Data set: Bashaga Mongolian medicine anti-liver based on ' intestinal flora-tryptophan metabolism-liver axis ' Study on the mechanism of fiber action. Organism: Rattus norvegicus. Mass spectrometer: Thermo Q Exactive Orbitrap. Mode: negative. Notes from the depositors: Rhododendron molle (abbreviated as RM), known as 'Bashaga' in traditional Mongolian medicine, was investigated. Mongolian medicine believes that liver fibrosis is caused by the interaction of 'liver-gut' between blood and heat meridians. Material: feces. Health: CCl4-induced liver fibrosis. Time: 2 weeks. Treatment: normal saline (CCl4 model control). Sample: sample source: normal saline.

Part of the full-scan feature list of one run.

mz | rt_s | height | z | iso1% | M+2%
259.8717 | 127 | 7.4e4 | - | - | -
144.9584 | 127 | 6.8e4 | - | - | -
205.9392 | 127 | 6.7e4 | - | - | -
178.9196 | 127 | 6.7e4 | - | - | -
207.9389 | 127 | 6.0e4 | - | - | -
262.1296 | 127 | 5.4e4 | - | - | -
721.2044 | 127 | 4.5e4 | - | - | -
157.0112 | 127 | 4.4e4 | - | - | -
172.9537 | 127 | 3.9e4 | - | - | -
288.8746 | 127 | 3.4e4 | - | - | -
190.0136 | 127 | 2.9e4 | - | - | -
123.0076 | 127 | 2.5e4 | - | - | -
118.9974 | 127 | 2.4e4 | - | - | -
280.1039 | 129 | 1.7e5 | - | - | -
205.0284 | 129 | 1.2e5 | - | - | -
213.8887 | 129 | 1.2e5 | - | - | -
346.0560 | 129 | 7.5e4 | - | - | -
215.8859 | 129 | 7.4e4 | - | - | -
635.2041 | 129 | 5.3e4 | - | - | -
191.0554 | 129 | 5.3e4 | - | - | -
119.0337 | 129 | 3.7e4 | - | - | -
270.9357 | 129 | 3.4e4 | - | - | -
209.9348 | 129 | 3.0e4 | - | - | -
256.9505 | 129 | 3.0e4 | - | - | -
145.0496 | 129 | 2.6e4 | - | - | -
174.0400 | 131 | 3.8e5 | - | - | -
275.1250 | 131 | 2.8e5 | 1 | 10 | -
148.0428 | 131 | 1.2e5 | - | - | -
293.9743 | 131 | 7.6e4 | - | - | -
206.0123 | 131 | 6.4e4 | - | - | -
273.9662 | 131 | 6.0e4 | - | - | -
281.1256 | 131 | 5.9e4 | - | - | -
334.0350 | 131 | 5.2e4 | - | - | -
160.8918 | 131 | 4.5e4 | - | - | -
223.9371 | 131 | 4.1e4 | - | - | -
296.0887 | 131 | 3.7e4 | - | - | -
240.9083 | 131 | 3.6e4 | - | - | -
201.1239 | 131 | 3.5e4 | - | - | -
310.9644 | 131 | 3.3e4 | - | - | -
236.0675 | 131 | 2.4e4 | - | - | -
239.0230 | 131 | 2.3e4 | - | - | -
279.8485 | 131 | 1.8e4 | - | - | -
221.9496 | 133 | 3.2e5 | - | - | -
137.0346 | 133 | 2.0e5 | - | - | -
240.9237 | 133 | 1.3e5 | - | - | -
143.0452 | 133 | 1.2e5 | - | - | -
511.1780 | 133 | 9.8e4 | - | - | -
267.9552 | 133 | 9.6e4 | - | - | -
284.9578 | 133 | 9.2e4 | - | - | -
303.9358 | 133 | 7.3e4 | - | - | -
312.9528 | 133 | 7.1e4 | - | - | -
185.0560 | 133 | 5.4e4 | - | - | -
251.9825 | 133 | 5.4e4 | - | - | -
295.9392 | 133 | 4.4e4 | - | - | -
286.8602 | 133 | 4.1e4 | - | - | -
301.9479 | 133 | 3.5e4 | - | - | -
228.0623 | 133 | 3.2e4 | - | - | -
372.0141 | 133 | 2.8e4 | - | - | -
306.9762 | 133 | 2.7e4 | - | - | -
158.8922 | 133 | 2.6e4 | - | - | -
204.1236 | 133 | 1.8e4 | - | - | -
272.0890 | 135 | 3.7e5 | 1 | 10 | -
282.8663 | 135 | 1.4e5 | - | - | -
284.8635 | 135 | 1.3e5 | - | - | -
225.9262 | 135 | 1.3e5 | - | - | -
309.8855 | 135 | 5.6e4 | - | - | -
292.8954 | 135 | 5.5e4 | - | - | -
294.8922 | 135 | 2.8e4 | - | - | -
165.8936 | 135 | 2.7e4 | - | - | -
259.8560 | 135 | 2.4e4 | - | - | -
251.8458 | 138 | 3.8e5 | - | - | -
161.9127 | 138 | 3.0e5 | - | - | -
205.8391 | 138 | 2.4e5 | - | - | -
207.8362 | 138 | 2.2e5 | - | - | -
209.9485 | 138 | 1.8e5 | - | - | -
261.8510 | 138 | 1.8e5 | - | - | -
252.9162 | 138 | 1.8e5 | - | - | -
247.8923 | 138 | 1.7e5 | - | - | -
146.9224 | 138 | 1.4e5 | - | - | -
240.9019 | 138 | 1.3e5 | - | - | -
145.9298 | 138 | 1.3e5 | - | - | -
216.8807 | 138 | 1.1e5 | - | - | -
234.8556 | 138 | 1.1e5 | - | - | -
179.9355 | 138 | 1.0e5 | - | - | -
218.8761 | 138 | 9.3e4 | - | - | -
241.9113 | 138 | 8.4e4 | - | - | -
205.8524 | 138 | 7.8e4 | - | - | -
324.8462 | 138 | 7.7e4 | - | - | -
239.9032 | 138 | 7.3e4 | - | - | -
163.8964 | 138 | 7.0e4 | - | - | -
163.9405 | 138 | 7.0e4 | - | - | -
278.8412 | 138 | 6.8e4 | - | - | -
225.8970 | 138 | 6.7e4 | - | - | -
253.8428 | 138 | 6.3e4 | - | - | -
214.8919 | 138 | 6.1e4 | - | - | -
199.8504 | 138 | 5.8e4 | - | - | -
205.8604 | 138 | 5.7e4 | - | - | -
241.8824 | 138 | 5.6e4 | - | - | -
259.8353 | 138 | 5.0e4 | - | - | -
173.8704 | 138 | 4.7e4 | - | - | -
162.9129 | 138 | 4.5e4 | - | - | -
233.8556 | 138 | 4.5e4 | - | - | -
116.9234 | 138 | 4.3e4 | - | - | -
182.9185 | 138 | 4.3e4 | - | - | -
193.0712 | 138 | 4.2e4 | - | - | -
369.8435 | 138 | 4.0e4 | - | - | -
280.8685 | 138 | 4.0e4 | - | - | -
233.9305 | 138 | 3.7e4 | - | - | -
205.9353 | 138 | 3.6e4 | - | - | -
156.8939 | 138 | 3.5e4 | - | - | -
145.9226 | 138 | 3.0e4 | - | - | -
378.7784 | 138 | 2.8e4 | - | - | -
178.9151 | 138 | 2.8e4 | - | - | -
164.8945 | 138 | 2.6e4 | - | - | -
152.8941 | 138 | 2.4e4 | - | - | -
336.8589 | 138 | 2.2e4 | - | - | -
241.7932 | 138 | 2.1e4 | - | - | -
120.8977 | 138 | 2.0e4 | - | - | -
147.0289 | 140 | 1.6e5 | - | - | -
352.8539 | 140 | 1.2e5 | - | - | -
243.9920 | 140 | 5.9e4 | - | - | -
144.9224 | 142 | 2.5e5 | - | - | -
257.9710 | 144 | 3.9e5 | - | - | -
399.1145 | 144 | 3.7e5 | - | - | -
164.0568 | 144 | 3.2e5 | - | - | -
171.9097 | 144 | 2.4e5 | - | - | -
401.1305 | 144 | 2.3e5 | - | - | -
100.9323 | 144 | 1.6e5 | - | - | -
236.0232 | 144 | 1.5e5 | - | - | -
201.0511 | 144 | 1.4e5 | - | - | -
665.2142 | 144 | 1.4e5 | - | - | -
473.1514 | 144 | 1.3e5 | - | - | -
723.2190 | 144 | 1.2e5 | - | - | -
711.2196 | 144 | 1.1e5 | - | - | -
677.2140 | 144 | 9.9e4 | - | - | -
591.1782 | 144 | 9.7e4 | - | - | -
358.1623 | 144 | 9.0e4 | - | - | -
229.1190 | 144 | 8.9e4 | - | - | -
536.1471 | 144 | 8.6e4 | - | - | -
339.0934 | 144 | 8.0e4 | - | - | -
635.2037 | 144 | 7.9e4 | - | - | -
328.1516 | 144 | 7.7e4 | - | - | -
519.1570 | 144 | 7.5e4 | - | - | -
608.1680 | 144 | 7.5e4 | - | - | -
797.2565 | 144 | 7.4e4 | - | - | -
288.1203 | 144 | 7.3e4 | - | - | -
129.0182 | 144 | 6.4e4 | - | - | -
331.1514 | 144 | 5.6e4 | - | - | -
113.9250 | 144 | 5.5e4 | - | - | -
160.0242 | 144 | 5.3e4 | - | - | -
485.1514 | 144 | 5.2e4 | - | - | -
721.2036 | 144 | 5.1e4 | - | - | -
200.0559 | 146 | 4.0e5 | - | - | -
291.0182 | 146 | 3.5e5 | - | - | -
269.1257 | 146 | 3.0e5 | - | - | -
268.9974 | 146 | 3.0e5 | - | - | -
360.0714 | 146 | 2.9e5 | - | - | -
186.0400 | 146 | 2.8e5 | - | - | -
390.0137 | 146 | 2.5e5 | - | - | -
301.1043 | 146 | 2.4e5 | - | - | -
313.1407 | 146 | 2.4e5 | - | - | -
260.0776 | 146 | 2.2e5 | - | - | -
320.0446 | 146 | 2.1e5 | - | - | -
237.0073 | 146 | 2.0e5 | - | - | -
244.0825 | 146 | 1.9e5 | - | - | -
232.0824 | 146 | 1.8e5 | - | - | -
216.0510 | 146 | 1.7e5 | - | - | -
335.0919 | 146 | 1.7e5 | - | - | -
168.0658 | 146 | 1.7e5 | - | - | -
207.0327 | 146 | 1.6e5 | - | - | -
295.1036 | 146 | 1.6e5 | - | - | -
116.9198 | 146 | 1.5e5 | - | - | -
179.0012 | 146 | 1.4e5 | - | - | -
347.1096 | 146 | 1.4e5 | - | - | -
132.9223 | 146 | 1.3e5 | - | - | -
189.0397 | 146 | 1.3e5 | - | - | -
187.0718 | 146 | 1.2e5 | - | - | -
249.0074 | 146 | 1.2e5 | - | - | -
228.0987 | 146 | 1.1e5 | - | - | -
341.1089 | 146 | 1.1e5 | - | - | -
167.0375 | 146 | 1.1e5 | - | - | -
557.0449 | 146 | 9.9e4 | - | - | -
225.0436 | 146 | 9.5e4 | - | - | -
308.0447 | 146 | 9.4e4 | - | - | -
280.1039 | 146 | 9.3e4 | - | - | -
177.0760 | 146 | 9.3e4 | - | - | -
350.1099 | 146 | 9.1e4 | - | - | -
198.0878 | 146 | 9.1e4 | - | - | -
219.0507 | 146 | 7.6e4 | - | - | -
276.0726 | 146 | 7.5e4 | - | - | -
347.0556 | 146 | 7.2e4 | - | - | -
266.0342 | 146 | 7.0e4 | - | - | -
413.1305 | 146 | 6.9e4 | - | - | -
280.0940 | 146 | 6.2e4 | - | - | -
268.0500 | 146 | 6.1e4 | - | - | -
242.1145 | 146 | 6.0e4 | - | - | -
190.0716 | 146 | 5.9e4 | - | - | -
317.0992 | 146 | 5.7e4 | - | - | -
286.1046 | 146 | 5.4e4 | - | - | -
318.0832 | 146 | 5.1e4 | - | - | -
